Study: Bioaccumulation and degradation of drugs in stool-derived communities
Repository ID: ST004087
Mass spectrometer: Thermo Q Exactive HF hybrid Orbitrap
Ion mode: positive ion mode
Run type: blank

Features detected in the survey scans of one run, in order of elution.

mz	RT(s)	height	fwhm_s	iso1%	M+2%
229.1993	41	5.7e4	2	-	-
281.1001	41	5.4e4	3	-	-
180.1019	41	5.2e4	3	-	-
326.2540	41	5.0e4	4	-	-
318.9077	41	4.9e4	8	-	-
143.0816	41	1.5e5	77	-	-
593.5979	41	1.4e5	11	-	-
247.1178	41	1.2e5	6	-	-
196.1800	41	1.0e5	11	-	-
150.0915	41	4.3e4	2	-	-
211.1693	42	8.7e4	32	-	-
172.0968	42	7.5e4	17	-	-
380.1915	42	6.5e4	8	-	-
201.9911	42	4.6e5	24	-	-
213.9830	42	1.5e5	23	-	-
388.2543	42	9.0e4	3	-	-
87.0557	42	5.9e4	2	-	-
241.1799	42	5.4e4	4	-	-
100.0397	42	5.3e4	4	-	-
246.2430	42	5.1e4	6	-	-
396.2228	42	4.4e4	4	-	-
116.0821	42	4.1e4	2	-	-
126.0915	43	7.0e4	6	-	-
394.3528	43	6.5e4	7	-	-
75.0558	43	6.2e4	6	-	-
317.1592	43	5.5e4	4	-	-
214.1014	43	1.6e5	7	-	-
261.1335	43	1.2e5	7	-	-
194.1177	43	1.1e5	12	-	-
327.0783	43	8.6e4	19	-	-
267.9785	43	6.1e4	8	-	-
250.1287	43	5.5e4	4	-	-
294.1912	43	5.2e4	5	-	-
208.1544	43	1.5e5	9	-	-
237.1962	43	1.4e5	10	-	-
230.1752	43	9.1e4	36	-	-
103.1251	43	7.2e4	3	-	-
433.2420	43	6.4e4	9	-	-
178.9908	44	6.4e4	6	-	-
127.1119	44	4.5e4	6	-	-
